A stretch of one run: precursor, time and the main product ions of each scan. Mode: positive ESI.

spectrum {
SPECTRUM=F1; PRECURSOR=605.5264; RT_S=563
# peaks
327.228(999)|301.214(345)|328.233(185)|603.395(172)|603.437(141)|275.975(81)|430.923(76)|157.115(66)|
158.961(61)|226.954(61)
}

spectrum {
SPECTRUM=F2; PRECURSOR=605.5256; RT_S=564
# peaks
327.230(999)|328.236(498)|301.212(193)|603.403(166)|200.960(115)|602.438(114)|93.069(104)|602.472(104)|
329.246(100)|217.119(97)
}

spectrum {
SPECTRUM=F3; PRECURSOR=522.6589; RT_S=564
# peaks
519.438(999)|520.575(983)|237.115(951)|184.887(841)|407.203(841)|201.166(809)|323.222(745)|478.983(745)|
270.318(714)|189.115(682)
}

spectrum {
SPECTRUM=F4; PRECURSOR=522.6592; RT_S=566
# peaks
184.887(999)|476.326(799)|307.224(699)|289.254(685)|216.931(671)|411.833(642)|412.908(642)|472.897(642)|
348.261(614)|388.857(599)
}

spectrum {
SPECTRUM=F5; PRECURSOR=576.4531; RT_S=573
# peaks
574.412(999)|565.892(758)|370.192(481)|220.938(455)|345.234(446)|540.352(446)|268.304(410)|105.071(401)|
319.217(401)|439.256(401)
}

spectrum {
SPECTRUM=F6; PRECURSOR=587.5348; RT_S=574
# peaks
585.445(999)|554.363(860)|584.379(576)|279.193(483)|584.868(410)|153.027(390)|133.095(384)|158.971(371)|
329.111(357)|553.385(351)
}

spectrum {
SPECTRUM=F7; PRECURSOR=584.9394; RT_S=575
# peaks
279.191(999)|582.888(542)|245.232(398)|307.218(398)|205.156(390)|235.131(390)|554.871(356)|133.100(347)|
583.407(347)|158.962(339)
}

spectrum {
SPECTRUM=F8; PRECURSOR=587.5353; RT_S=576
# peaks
279.195(999)|280.198(634)|554.863(587)|554.366(571)|518.174(484)|185.073(404)|379.913(389)|321.310(373)|
584.871(365)|307.222(357)
}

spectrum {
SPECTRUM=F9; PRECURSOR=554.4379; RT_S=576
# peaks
221.077(999)|243.145(999)|254.132(963)|551.317(963)|274.169(944)|277.205(926)|326.211(926)|521.372(907)|
416.927(888)|285.112(851)
}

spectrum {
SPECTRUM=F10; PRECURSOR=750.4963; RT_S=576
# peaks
709.380(999)|711.379(828)|710.380(694)|712.382(319)|693.335(117)|695.340(115)|713.377(115)|746.561(115)|
121.102(113)|462.371(99)
}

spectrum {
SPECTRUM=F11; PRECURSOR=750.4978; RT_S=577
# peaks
709.378(999)|710.379(784)|711.378(700)|712.382(262)|205.087(88)|713.387(88)|158.959(76)|571.841(76)|
508.597(75)|709.285(72)
}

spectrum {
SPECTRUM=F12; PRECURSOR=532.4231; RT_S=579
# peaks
226.948(999)|165.098(808)|477.859(808)|530.893(793)|251.125(720)|276.150(720)|396.971(690)|478.085(661)|
530.278(646)|233.175(632)
}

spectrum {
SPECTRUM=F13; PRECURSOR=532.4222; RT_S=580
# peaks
530.525(999)|398.237(632)|465.216(558)|529.414(551)|530.382(492)|226.950(455)|529.868(448)|337.268(411)|
465.251(404)|529.360(382)
}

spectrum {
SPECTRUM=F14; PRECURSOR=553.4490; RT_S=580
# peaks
551.352(999)|551.632(959)|550.892(666)|325.274(585)|153.160(535)|551.834(535)|372.166(505)|175.127(484)|
550.706(484)|351.047(474)
}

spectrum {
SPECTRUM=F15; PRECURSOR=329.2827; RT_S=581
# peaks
286.283(999)|327.337(780)|313.902(527)|286.892(483)|268.264(472)|219.897(428)|257.263(428)|284.736(417)|
267.264(351)|285.274(274)
}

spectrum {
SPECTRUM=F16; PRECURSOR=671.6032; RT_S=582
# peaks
625.516(999)|274.191(733)|315.194(622)|235.131(506)|234.159(422)|275.161(358)|555.470(306)|273.177(286)|
626.521(276)|235.159(180)
}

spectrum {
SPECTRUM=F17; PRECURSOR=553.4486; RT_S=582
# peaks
550.626(999)|373.341(652)|340.355(631)|231.195(600)|195.107(558)|225.166(537)|359.259(537)|516.273(537)|
285.287(515)|481.152(494)
}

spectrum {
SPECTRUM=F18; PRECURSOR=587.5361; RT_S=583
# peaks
279.192(999)|280.193(286)|585.456(269)|584.882(136)|555.379(115)|259.287(94)|554.373(92)|336.212(89)|
553.886(89)|323.228(87)
}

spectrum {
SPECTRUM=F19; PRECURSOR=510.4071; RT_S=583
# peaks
508.577(999)|508.546(690)|499.865(190)|397.237(170)|442.899(128)|414.262(126)|373.204(115)|111.117(110)|
177.163(108)|507.880(103)
}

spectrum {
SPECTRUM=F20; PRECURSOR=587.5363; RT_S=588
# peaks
279.192(999)|554.363(163)|280.195(128)|185.133(114)|314.862(112)|307.223(108)|555.362(103)|376.871(101)|
585.441(97)|423.814(95)
}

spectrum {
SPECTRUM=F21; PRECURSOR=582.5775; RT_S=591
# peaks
279.191(999)|309.279(625)|310.282(558)|579.286(380)|111.116(335)|173.132(318)|498.229(307)|225.183(296)|
294.950(296)|123.127(290)
}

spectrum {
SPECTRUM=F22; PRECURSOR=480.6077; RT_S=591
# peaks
478.537(999)|183.138(893)|254.282(848)|139.147(818)|340.214(818)|446.291(818)|242.283(787)|123.116(772)|
394.997(772)|264.236(757)
}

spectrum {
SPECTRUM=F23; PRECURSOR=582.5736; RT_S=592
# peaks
309.278(999)|279.192(872)|245.230(833)|225.184(725)|376.865(598)|178.129(558)|257.226(519)|579.434(509)|
207.177(500)|256.257(480)
}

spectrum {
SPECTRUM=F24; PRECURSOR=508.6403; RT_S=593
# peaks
226.949(999)|441.338(580)|372.162(535)|506.568(526)|315.308(518)|499.847(437)|188.104(428)|270.309(428)|
472.244(428)|156.181(393)
}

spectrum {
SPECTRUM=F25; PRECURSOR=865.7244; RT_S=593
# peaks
226.949(999)|430.913(529)|465.224(509)|258.101(450)|405.971(450)|731.827(450)|103.855(441)|681.657(441)|
326.277(431)|729.829(431)
}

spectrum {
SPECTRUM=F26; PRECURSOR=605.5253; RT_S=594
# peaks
327.228(999)|603.436(690)|328.228(628)|301.215(416)|327.655(139)|329.238(129)|588.652(116)|133.100(107)|
235.131(101)|603.605(101)
}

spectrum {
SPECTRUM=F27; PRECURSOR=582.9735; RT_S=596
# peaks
279.192(999)|309.279(288)|263.232(210)|579.432(191)|305.256(165)|185.886(99)|515.904(97)|272.220(92)|
581.455(92)|147.115(90)
}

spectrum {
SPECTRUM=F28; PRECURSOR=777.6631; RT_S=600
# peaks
495.301(999)|226.948(586)|362.925(497)|307.223(486)|294.937(396)|496.299(396)|269.963(346)|360.147(346)|
153.173(290)|164.008(273)
}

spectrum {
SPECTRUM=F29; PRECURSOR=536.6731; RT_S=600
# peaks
495.299(999)|496.304(395)|497.297(80)|533.355(77)|226.022(43)|533.870(42)|433.716(39)|479.550(39)|
511.314(37)|165.178(36)
}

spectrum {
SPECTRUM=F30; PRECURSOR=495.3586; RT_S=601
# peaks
226.951(999)|270.316(701)|492.550(649)|362.933(347)|242.285(275)|249.809(245)|453.788(215)|154.926(211)|
237.183(211)|157.153(200)
}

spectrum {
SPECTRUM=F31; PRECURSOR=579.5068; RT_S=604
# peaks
226.948(999)|306.896(771)|189.162(717)|309.277(673)|177.113(662)|447.237(662)|509.363(652)|511.362(640)|
301.230(630)|325.250(586)
}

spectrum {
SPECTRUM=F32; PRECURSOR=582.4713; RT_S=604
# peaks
579.440(999)|309.276(698)|580.438(632)|263.238(438)|225.186(423)|444.869(408)|306.898(402)|310.276(392)|
279.193(341)|446.887(341)
}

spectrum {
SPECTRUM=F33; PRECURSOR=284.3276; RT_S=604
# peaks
207.176(999)|218.205(647)|201.166(579)|222.183(567)|225.060(545)|183.141(522)|208.186(522)|258.910(511)|
157.071(500)|189.164(500)
}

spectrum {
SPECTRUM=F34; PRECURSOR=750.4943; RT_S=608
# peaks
709.379(999)|710.385(505)|711.379(471)|712.382(245)|693.352(56)|713.379(44)|695.340(33)|653.319(27)|
694.357(22)|714.386(20)
}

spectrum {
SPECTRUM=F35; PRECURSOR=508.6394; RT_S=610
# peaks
226.949(999)|470.353(732)|158.969(661)|256.270(633)|256.306(633)|290.000(605)|452.784(591)|254.248(577)|
289.922(577)|306.894(577)
}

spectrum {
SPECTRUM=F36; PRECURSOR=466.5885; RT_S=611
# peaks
242.282(999)|304.024(700)|180.084(662)|333.230(623)|242.303(597)|297.173(571)|329.134(532)|301.165(519)|
378.366(506)|462.104(506)
}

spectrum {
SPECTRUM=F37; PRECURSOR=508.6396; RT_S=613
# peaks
506.552(999)|158.967(907)|184.887(684)|284.298(684)|285.289(670)|427.988(670)|226.953(644)|374.933(631)|
312.260(618)|354.202(618)
}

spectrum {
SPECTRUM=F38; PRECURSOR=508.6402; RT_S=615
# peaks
226.951(999)|439.146(946)|306.896(732)|371.161(732)|506.567(687)|268.302(669)|492.535(598)|506.499(544)|
308.891(517)|373.048(491)
}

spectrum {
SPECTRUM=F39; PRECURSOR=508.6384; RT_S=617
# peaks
506.569(999)|439.144(899)|254.286(761)|372.160(737)|381.306(687)|256.302(649)|381.803(624)|506.423(624)|
463.170(574)|371.176(562)
}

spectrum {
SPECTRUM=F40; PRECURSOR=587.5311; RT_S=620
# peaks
279.193(999)|583.861(459)|226.949(366)|139.035(329)|472.929(323)|109.842(304)|280.199(304)|263.245(291)|
166.103(279)|540.887(279)
}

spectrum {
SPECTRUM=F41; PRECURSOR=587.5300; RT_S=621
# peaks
279.192(999)|280.191(259)|584.482(214)|585.447(207)|282.825(190)|244.851(183)|245.162(183)|279.235(183)|
294.955(183)|158.965(173)
}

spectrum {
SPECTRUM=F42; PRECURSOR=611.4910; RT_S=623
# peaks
608.942(999)|158.965(930)|200.947(896)|609.452(804)|279.192(758)|214.155(712)|600.944(689)|581.333(632)|
306.898(620)|498.922(609)
}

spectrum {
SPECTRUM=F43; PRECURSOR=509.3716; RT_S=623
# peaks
371.160(999)|256.261(639)|256.294(630)|439.141(612)|507.586(504)|193.169(459)|372.262(441)|174.048(432)|
324.335(414)|226.947(405)
}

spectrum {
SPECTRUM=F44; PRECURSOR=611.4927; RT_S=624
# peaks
609.441(999)|226.950(419)|200.957(336)|609.736(283)|359.259(268)|608.750(258)|329.259(249)|475.332(249)|
350.384(239)|115.109(234)
}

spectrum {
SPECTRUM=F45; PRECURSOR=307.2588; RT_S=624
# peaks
305.161(999)|133.855(500)|211.114(375)|240.916(358)|271.858(333)|305.263(333)|218.869(325)|163.073(316)
}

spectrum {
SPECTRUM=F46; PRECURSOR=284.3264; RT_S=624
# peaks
207.169(999)|165.163(953)|175.082(815)|163.870(769)|216.916(723)|154.927(692)|120.087(676)|190.174(646)|
268.290(646)|151.110(615)
}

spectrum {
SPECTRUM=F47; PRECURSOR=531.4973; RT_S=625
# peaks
226.951(999)|301.214(832)|495.373(444)|529.416(382)|529.313(232)|529.807(232)|529.376(199)|304.224(176)|
122.099(173)|252.882(173)
}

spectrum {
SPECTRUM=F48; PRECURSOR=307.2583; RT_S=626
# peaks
305.160(999)|216.895(231)|218.145(226)|264.895(221)|135.122(216)|277.228(216)|280.191(200)
}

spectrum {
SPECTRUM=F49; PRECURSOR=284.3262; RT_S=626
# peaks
190.164(999)|141.167(868)|253.270(868)|171.141(835)|209.181(835)|160.121(818)|247.245(818)|95.090(802)|
133.096(737)|140.001(737)
}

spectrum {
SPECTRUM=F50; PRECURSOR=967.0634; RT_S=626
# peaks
494.565(999)|495.567(362)|495.383(223)|226.955(110)|496.571(79)|406.969(54)|498.897(54)|496.388(51)|
480.558(48)|911.513(46)
}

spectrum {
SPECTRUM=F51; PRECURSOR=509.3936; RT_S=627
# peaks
279.197(999)|507.244(493)|256.292(457)|439.147(387)|460.726(352)|306.898(345)|284.340(331)|158.973(324)|
304.893(324)|494.088(324)
}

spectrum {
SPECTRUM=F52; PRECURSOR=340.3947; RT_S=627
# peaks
338.350(999)|317.072(711)|124.132(575)|129.945(545)|338.233(530)
}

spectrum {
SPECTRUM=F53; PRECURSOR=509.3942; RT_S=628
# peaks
226.955(999)|306.895(924)|263.235(859)|256.258(774)|279.187(731)|266.003(645)|439.152(613)|507.332(580)|
233.114(548)|371.160(548)
}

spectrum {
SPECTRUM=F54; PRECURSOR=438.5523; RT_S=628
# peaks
420.073(999)|436.484(852)|433.051(808)|301.187(720)|204.050(690)|371.170(661)|372.163(661)|189.163(632)|
146.168(617)|253.890(617)
}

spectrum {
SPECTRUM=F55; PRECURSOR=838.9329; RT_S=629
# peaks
226.951(999)|158.964(345)|430.917(326)|835.584(288)|836.584(266)|566.893(236)|702.862(209)|362.927(183)|
175.134(179)|227.960(170)
}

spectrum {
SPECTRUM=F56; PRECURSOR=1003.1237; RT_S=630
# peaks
494.565(999)|495.567(457)|226.949(293)|430.915(144)|158.962(130)|566.897(130)|496.573(117)|531.436(101)|
728.799(90)|592.810(84)
}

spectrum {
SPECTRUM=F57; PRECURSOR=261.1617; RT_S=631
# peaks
259.279(999)|109.012(611)|178.988(552)|133.103(517)|180.983(482)|259.113(458)|239.848(446)|259.147(423)|
259.021(329)
}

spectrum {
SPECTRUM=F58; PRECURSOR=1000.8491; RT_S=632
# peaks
494.564(999)|495.571(179)|226.950(176)|430.907(158)|531.445(137)|522.597(113)|388.845(104)|850.744(97)|
778.851(85)|439.520(79)
}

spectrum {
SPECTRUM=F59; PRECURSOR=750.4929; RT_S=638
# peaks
709.380(999)|710.385(481)|711.379(449)|712.382(170)|693.347(47)|713.383(44)|694.351(25)|653.317(22)|
494.560(22)|695.344(22)
}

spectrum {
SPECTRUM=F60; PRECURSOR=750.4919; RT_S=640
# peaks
709.380(999)|711.380(643)|710.383(482)|712.383(217)|693.349(39)|713.390(33)|226.951(28)|694.348(24)|
653.317(20)|631.426(20)
}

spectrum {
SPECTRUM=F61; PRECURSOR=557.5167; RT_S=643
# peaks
555.436(999)|327.231(898)|226.953(365)|555.346(345)|328.232(315)|555.886(300)|553.882(241)|158.959(205)|
505.908(184)|554.360(181)
}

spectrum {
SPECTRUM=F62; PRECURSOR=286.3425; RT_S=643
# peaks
284.295(999)|207.180(381)|189.162(359)|243.889(351)|118.968(328)|98.956(320)|241.236(305)|270.317(290)
}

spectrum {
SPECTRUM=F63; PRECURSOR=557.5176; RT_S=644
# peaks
555.435(999)|327.230(940)|328.230(600)|216.923(311)|226.946(300)|554.597(266)|362.920(237)|200.972(222)|
121.010(215)|213.185(207)
}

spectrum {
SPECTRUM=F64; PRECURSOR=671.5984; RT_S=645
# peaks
315.193(999)|275.162(756)|625.515(510)|234.160(279)|626.521(270)|226.952(258)|274.190(256)|344.229(246)|
669.977(240)|640.446(230)
}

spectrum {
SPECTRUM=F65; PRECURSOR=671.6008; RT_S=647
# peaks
315.194(999)|275.161(996)|625.518(843)|344.232(559)|345.236(432)|276.165(347)|626.525(344)|226.949(311)|
640.935(305)|316.198(294)
}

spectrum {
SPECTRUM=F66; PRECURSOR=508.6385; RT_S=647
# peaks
506.565(999)|506.425(772)|226.951(738)|307.912(704)|371.163(658)|420.766(647)|279.205(568)|360.900(522)|
453.785(522)|290.102(511)
}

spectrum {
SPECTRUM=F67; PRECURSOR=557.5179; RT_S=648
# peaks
555.431(999)|327.229(977)|328.233(624)|226.955(354)|369.233(224)|329.250(206)|145.101(202)|65.882(198)|
461.561(191)|343.227(180)
}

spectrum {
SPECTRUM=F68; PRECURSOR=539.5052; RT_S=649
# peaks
261.145(999)|536.611(740)|537.611(624)|284.298(321)|262.152(226)|537.430(159)|269.307(157)|155.035(139)|
271.240(136)|226.950(131)
}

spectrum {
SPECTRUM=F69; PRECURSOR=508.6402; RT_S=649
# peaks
371.164(999)|439.152(747)|166.159(515)|180.148(505)|226.946(505)|506.351(494)|270.310(464)|372.170(464)|
177.161(454)|469.374(424)
}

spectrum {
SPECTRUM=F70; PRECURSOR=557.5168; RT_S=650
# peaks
327.231(999)|555.438(863)|328.232(472)|226.949(428)|554.873(384)|554.594(248)|352.897(245)|329.242(224)|
524.360(224)|518.499(194)
}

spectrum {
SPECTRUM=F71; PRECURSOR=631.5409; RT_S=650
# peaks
226.952(999)|362.923(496)|430.911(454)|158.964(296)|330.247(260)|329.247(167)|590.461(131)|327.230(127)|
353.039(124)|566.898(114)
}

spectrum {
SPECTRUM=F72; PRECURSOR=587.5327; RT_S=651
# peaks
279.192(999)|280.201(272)|226.949(217)|585.362(171)|243.941(130)|585.458(124)|584.442(120)|214.926(111)|
101.889(105)|173.169(105)
}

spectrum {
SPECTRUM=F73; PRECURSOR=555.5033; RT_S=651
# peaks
327.229(999)|553.377(275)|328.234(187)|226.949(182)|301.212(172)|263.251(140)|329.247(137)|334.324(137)|
282.333(128)|553.883(128)
}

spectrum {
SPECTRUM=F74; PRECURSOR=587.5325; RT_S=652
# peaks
279.192(999)|511.378(288)|584.858(209)|280.201(198)|158.964(193)|585.471(193)|583.918(165)|262.193(147)|
585.248(147)|585.430(147)
}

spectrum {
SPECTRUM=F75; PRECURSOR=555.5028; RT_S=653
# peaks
327.229(999)|328.232(448)|329.243(368)|553.880(338)|553.383(284)|553.486(257)|149.132(218)|284.825(153)|
303.233(150)|217.199(139)
}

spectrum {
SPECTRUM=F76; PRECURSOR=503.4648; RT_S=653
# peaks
501.525(999)|184.890(926)|320.864(889)|228.953(828)|501.431(755)|501.339(633)|500.518(621)|337.033(609)|
199.173(597)|388.853(597)
}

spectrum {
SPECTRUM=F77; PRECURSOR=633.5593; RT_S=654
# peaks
226.950(999)|430.914(762)|362.924(747)|631.468(422)|498.906(275)|327.229(247)|329.242(211)|158.963(204)|
294.941(173)|325.210(173)
}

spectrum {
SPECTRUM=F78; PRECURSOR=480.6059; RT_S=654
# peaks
434.056(999)|137.136(925)|174.097(888)|371.166(888)|252.876(851)|228.231(833)|300.885(814)|235.055(795)|
371.807(758)|273.894(740)
}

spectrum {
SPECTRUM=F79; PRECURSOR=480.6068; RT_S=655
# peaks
189.167(999)|242.920(981)|443.233(981)|460.416(981)|210.074(908)|207.182(890)|230.245(890)|478.531(890)|
448.489(872)|315.259(854)
}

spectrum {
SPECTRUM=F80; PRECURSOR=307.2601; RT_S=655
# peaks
305.160(999)|152.067(197)|172.123(189)|159.122(186)|249.156(186)|106.952(182)|121.030(170)|135.119(150)|
170.168(142)|185.139(142)
}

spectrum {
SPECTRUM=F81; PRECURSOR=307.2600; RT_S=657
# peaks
305.159(999)|305.210(237)|171.943(127)|77.969(124)|209.085(124)|273.255(113)|136.120(106)|170.004(106)|
269.182(104)|305.235(104)
}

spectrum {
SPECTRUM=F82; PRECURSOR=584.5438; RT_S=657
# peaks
327.229(999)|582.401(752)|581.450(704)|279.193(589)|582.456(399)|582.909(306)|158.965(253)|328.234(205)|
555.372(154)|313.227(152)
}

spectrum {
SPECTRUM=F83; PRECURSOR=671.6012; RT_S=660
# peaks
669.466(999)|669.968(659)|625.515(467)|275.162(442)|235.131(338)|234.159(320)|315.193(247)|626.518(209)|
343.227(208)|345.244(123)
}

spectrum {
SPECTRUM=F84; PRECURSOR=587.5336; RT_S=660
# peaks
585.449(999)|279.194(167)|584.473(86)|529.383(71)|585.874(64)|346.126(56)|292.077(55)|336.945(53)|
379.923(53)|523.403(53)
}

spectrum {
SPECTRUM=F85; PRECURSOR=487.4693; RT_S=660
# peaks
226.950(999)|216.927(731)|200.955(455)|485.389(455)|450.737(446)|277.180(410)|472.029(401)|430.263(393)|
485.342(366)|388.833(357)
}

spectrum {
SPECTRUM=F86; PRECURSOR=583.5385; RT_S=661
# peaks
581.452(999)|327.223(944)|279.193(599)|580.631(425)|158.963(403)|541.432(338)|530.384(280)|447.906(276)|
226.949(272)|580.598(269)
}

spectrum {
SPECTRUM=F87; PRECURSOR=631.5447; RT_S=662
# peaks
327.229(999)|353.244(277)|226.949(262)|430.915(225)|328.233(220)|362.927(171)|158.962(111)|354.249(102)|
628.411(83)|628.918(79)
}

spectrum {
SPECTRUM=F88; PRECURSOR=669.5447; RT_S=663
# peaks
235.130(999)|315.191(882)|275.161(756)|234.158(701)|226.950(668)|274.189(529)|625.512(401)|345.238(336)|
343.224(333)|601.486(327)
}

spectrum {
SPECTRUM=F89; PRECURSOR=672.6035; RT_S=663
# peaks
669.465(999)|669.966(865)|670.466(588)|235.131(477)|234.160(408)|275.160(286)|625.513(279)|343.223(263)|
274.189(233)|315.191(217)
}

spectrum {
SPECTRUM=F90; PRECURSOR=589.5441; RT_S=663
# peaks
587.463(999)|279.191(211)|586.450(162)|320.863(120)|587.543(75)|331.267(61)|388.848(59)|580.460(59)|
494.557(58)|220.140(56)
}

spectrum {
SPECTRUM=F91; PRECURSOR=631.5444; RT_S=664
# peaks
327.229(999)|226.952(423)|353.245(229)|158.965(219)|362.923(204)|430.918(187)|328.234(157)|629.446(133)|
329.240(88)|498.902(86)
}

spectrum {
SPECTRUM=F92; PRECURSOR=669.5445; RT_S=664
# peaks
235.129(999)|274.193(476)|236.131(261)|625.510(235)|315.193(231)|234.157(224)|226.952(167)|626.518(165)|
345.238(155)|343.224(143)
}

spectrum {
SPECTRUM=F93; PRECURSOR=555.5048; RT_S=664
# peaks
327.227(999)|328.233(294)|553.384(197)|301.214(195)|302.219(155)|552.615(139)|553.877(130)|524.369(117)|
137.094(108)|366.916(101)
}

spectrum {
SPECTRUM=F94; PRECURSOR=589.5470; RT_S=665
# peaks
587.466(999)|279.190(304)|149.057(163)|586.452(144)|184.890(87)|321.208(81)|524.838(78)|320.898(72)|
554.385(69)|571.471(69)
}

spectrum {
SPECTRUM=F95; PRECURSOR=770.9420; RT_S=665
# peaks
226.950(999)|498.901(500)|430.914(406)|158.963(400)|362.927(238)|566.885(219)|634.882(202)|227.952(161)|
706.640(138)|431.922(123)
}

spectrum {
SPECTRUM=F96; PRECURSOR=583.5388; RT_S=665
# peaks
581.453(999)|327.229(973)|279.188(763)|541.441(644)|158.964(514)|328.230(416)|303.230(409)|580.636(394)|
242.923(311)|226.947(289)
}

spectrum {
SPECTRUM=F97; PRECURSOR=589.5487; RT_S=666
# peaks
587.462(999)|149.054(164)|279.193(121)|586.460(113)|497.281(89)|226.956(84)|324.193(79)|280.197(74)|
456.840(72)|388.848(70)
}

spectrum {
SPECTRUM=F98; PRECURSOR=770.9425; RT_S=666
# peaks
226.952(999)|566.889(493)|498.898(487)|430.914(349)|158.961(343)|362.925(244)|499.905(180)|767.493(165)|
634.877(142)|702.856(125)
}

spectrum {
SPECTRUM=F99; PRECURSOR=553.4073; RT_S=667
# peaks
497.279(999)|498.283(301)|327.231(250)|441.213(110)|551.441(69)|328.228(64)|550.622(52)|329.238(50)|
499.282(46)|301.213(45)
}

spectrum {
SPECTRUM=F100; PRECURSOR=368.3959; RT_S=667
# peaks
326.340(999)|282.315(952)|308.329(582)|283.315(409)|309.336(299)|347.126(216)|327.083(212)|252.879(197)|
135.001(169)|284.331(169)
}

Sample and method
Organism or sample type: Cyanobacteria
Mass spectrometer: maXis
Preparation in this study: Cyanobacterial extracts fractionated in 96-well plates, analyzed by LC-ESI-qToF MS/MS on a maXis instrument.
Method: LC-ESI-qToF MS/MS, maXis
Title: Cyanobacteria
